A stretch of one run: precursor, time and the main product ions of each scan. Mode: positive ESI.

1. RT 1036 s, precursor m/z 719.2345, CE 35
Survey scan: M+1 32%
#Ion m/z | Height [%]
395.2236 | 95
701.1606 | 100

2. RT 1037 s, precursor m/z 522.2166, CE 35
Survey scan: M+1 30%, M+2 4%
#Ion m/z | Height [%]
165.1532 | 12
166.1445 | 14
182.0882 | 100
183.1158 | 72
273.1945 | 4
345.2438 | 8
364.1635 | 13
390.6957 | 22
394.0610 | 48
469.9044 | 5

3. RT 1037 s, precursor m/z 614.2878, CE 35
#Ion m/z | Height [%]
243.2014 | 16
355.2509 | 46
379.3313 | 14
411.1239 | 18
436.1214 | 21
482.3082 | 52
484.4924 | 100
485.3586 | 86
530.0771 | 66
596.6921 | 14

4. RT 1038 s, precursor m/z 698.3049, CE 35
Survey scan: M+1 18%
#Ion m/z | Height [%]
522.3066 | 53
533.0663 | 77
536.3506 | 66
547.0659 | 100
607.3486 | 53
617.6839 | 49
680.3962 | 97

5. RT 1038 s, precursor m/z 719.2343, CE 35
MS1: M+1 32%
#Ion m/z | Height [%]
235.2385 | 57
395.4377 | 40
396.0388 | 34
587.2918 | 100

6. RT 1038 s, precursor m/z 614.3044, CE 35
#Ion m/z | Height [%]
323.2649 | 5
361.9601 | 10
433.9772 | 6
481.2333 | 7
485.1120 | 100
493.9370 | 11
550.1075 | 9
570.1473 | 5
583.9778 | 8
596.2007 | 14

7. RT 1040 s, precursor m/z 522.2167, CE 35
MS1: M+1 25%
#Ion m/z | Height [%]
165.0792 | 16
166.0935 | 11
182.0451 | 100
183.0581 | 40
314.0563 | 4
345.1349 | 9
364.0770 | 11
390.7213 | 4
394.0168 | 33
504.7875 | 3

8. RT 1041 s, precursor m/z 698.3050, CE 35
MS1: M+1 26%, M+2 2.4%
#Ion m/z | Height [%]
405.9739 | 58
406.7403 | 23
474.2261 | 27
480.0131 | 63
498.9580 | 49
536.4446 | 34
551.0290 | 16
569.1185 | 100
600.2394 | 35
662.0459 | 46

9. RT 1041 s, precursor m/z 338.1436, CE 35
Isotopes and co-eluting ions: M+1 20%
#Ion m/z | Height [%]
130.0259 | 100
209.1223 | 4
276.1256 | 11
291.3530 | 11
292.0244 | 37
297.1487 | 5
320.0312 | 5

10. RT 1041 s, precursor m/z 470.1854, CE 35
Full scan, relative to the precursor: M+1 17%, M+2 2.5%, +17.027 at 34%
#Ion m/z | Height [%]
245.1272 | 26
263.9550 | 20
325.1304 | 30
342.1829 | 17
343.0968 | 25
364.6885 | 20
426.2812 | 53
454.0580 | 100
455.5453 | 52
463.4946 | 16

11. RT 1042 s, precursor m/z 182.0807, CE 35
#Ion m/z | Height [%]
136.0100 | 24
164.9476 | 100

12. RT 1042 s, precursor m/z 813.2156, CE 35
#Ion m/z | Height [%]
303.1322 | 43
373.0606 | 100
681.1458 | 59

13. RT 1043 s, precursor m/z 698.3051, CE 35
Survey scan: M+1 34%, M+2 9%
#Ion m/z | Height [%]
342.2864 | 80
466.0588 | 51
528.7421 | 100
570.3077 | 72

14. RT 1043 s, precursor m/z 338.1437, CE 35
#Ion m/z | Height [%]
130.0255 | 100
202.0273 | 4
276.1659 | 9
291.9284 | 61
294.0791 | 4
297.0436 | 7
320.0686 | 5

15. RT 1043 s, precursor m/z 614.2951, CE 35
#Ion m/z | Height [%]
355.0933 | 44
398.1019 | 29
484.9794 | 49
501.5211 | 26
547.1066 | 53
567.7476 | 48
568.3685 | 33
569.8009 | 32
596.2581 | 26
605.3114 | 100

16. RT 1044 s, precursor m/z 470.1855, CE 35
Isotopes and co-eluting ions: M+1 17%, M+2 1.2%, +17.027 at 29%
#Ion m/z | Height [%]
238.8387 | 21
247.2526 | 22
252.1161 | 23
259.1400 | 22
310.1026 | 19
343.3953 | 66
415.3974 | 21
426.0481 | 23
429.3147 | 27
454.1554 | 100

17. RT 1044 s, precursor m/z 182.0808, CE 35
#Ion m/z | Height [%]
136.0280 | 26
164.9683 | 100

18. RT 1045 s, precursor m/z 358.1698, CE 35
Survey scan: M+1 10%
#Ion m/z | Height [%]
114.9768 | 6
208.9627 | 11
258.0986 | 4
258.7914 | 31
294.2318 | 17
294.9537 | 100
339.9704 | 8
340.8060 | 43

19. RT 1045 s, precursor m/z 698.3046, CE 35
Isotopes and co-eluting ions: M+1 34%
#Ion m/z | Height [%]
360.3132 | 45
379.1846 | 42
431.7655 | 27
471.0650 | 45
529.9628 | 100
553.2604 | 16
571.5106 | 32
599.8187 | 24
655.1661 | 40
656.0408 | 24

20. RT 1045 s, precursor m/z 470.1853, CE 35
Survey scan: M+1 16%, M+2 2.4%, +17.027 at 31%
#Ion m/z | Height [%]
263.1239 | 16
292.6818 | 26
338.0371 | 21
338.8331 | 40
342.0706 | 92
343.1498 | 13
406.8541 | 18
425.1201 | 28
439.4066 | 36
453.0982 | 100

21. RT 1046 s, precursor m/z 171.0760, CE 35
#Ion m/z | Height [%]
71.9274 | 20
88.9772 | 100
109.0471 | 9
125.0818 | 11
130.0899 | 69
135.0684 | 8
139.0217 | 62
143.0065 | 66
153.1562 | 75
154.0924 | 8

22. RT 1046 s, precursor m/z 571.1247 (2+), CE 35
#Ion m/z | Height [%]
246.7772 | 4
313.0617 | 7
379.2570 | 57
395.2670 | 5
439.1928 | 7
442.0602 | 44
479.1146 | 5
509.3593 | 4
535.2745 | 9
553.2640 | 100

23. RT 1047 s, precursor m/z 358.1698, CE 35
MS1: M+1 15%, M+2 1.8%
#Ion m/z | Height [%]
114.9237 | 7
208.8441 | 12
225.9631 | 3
257.8908 | 4
258.7367 | 35
294.1568 | 13
294.9962 | 100
339.8046 | 8
340.7379 | 45

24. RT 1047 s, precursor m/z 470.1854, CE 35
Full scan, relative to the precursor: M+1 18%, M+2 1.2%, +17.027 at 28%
#Ion m/z | Height [%]
261.9684 | 11
295.2473 | 11
322.9515 | 10
337.9814 | 19
338.8987 | 17
342.2349 | 39
361.2984 | 10
367.1815 | 38
385.2276 | 10
453.0055 | 100

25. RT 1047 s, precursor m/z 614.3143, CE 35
#Ion m/z | Height [%]
396.1844 | 90
429.3896 | 31
433.4360 | 36
454.4395 | 33
456.9155 | 50
482.4653 | 58
484.6541 | 64
485.3381 | 100
509.0618 | 50
517.2573 | 75

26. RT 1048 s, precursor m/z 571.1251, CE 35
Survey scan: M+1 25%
#Ion m/z | Height [%]
379.2137 | 72
396.9413 | 10
415.3336 | 6
438.0269 | 4
440.8808 | 8
442.0573 | 68
482.2013 | 6
535.2249 | 36
547.6970 | 5
553.2491 | 100

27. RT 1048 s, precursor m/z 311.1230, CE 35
#Ion m/z | Height [%]
130.0982 | 9
136.0761 | 6
144.0853 | 8
150.1846 | 5
182.1141 | 100
236.8464 | 7
265.0051 | 87
270.1281 | 9
282.9951 | 23
293.0142 | 35

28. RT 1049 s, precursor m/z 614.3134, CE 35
#Ion m/z | Height [%]
355.2693 | 63
433.1492 | 13
442.7716 | 35
485.1073 | 100
521.2856 | 18
523.9357 | 42
549.8015 | 31
596.1351 | 16
596.7596 | 13
597.6290 | 31

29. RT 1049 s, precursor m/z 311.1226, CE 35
#Ion m/z | Height [%]
130.0560 | 11
165.0112 | 5
182.0500 | 100
265.0088 | 42
266.9944 | 5
283.1212 | 9
293.1035 | 22
294.1546 | 7

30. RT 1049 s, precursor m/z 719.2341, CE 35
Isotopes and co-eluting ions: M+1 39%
#Ion m/z | Height [%]
389.1302 | 37
454.5028 | 54
457.3574 | 83
588.2465 | 33
616.2232 | 100
641.3145 | 49
702.3735 | 66

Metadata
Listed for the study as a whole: Petroselinum crispum, blank sample
MS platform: LTQ-FT (Thermo Fisher Scientific)
Sample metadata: organism: Petroselinum crispum; tissue: root; cultivar: Paramount; treatment: cultivation shelf grown
Dataset: LC-MS analysis of parsley
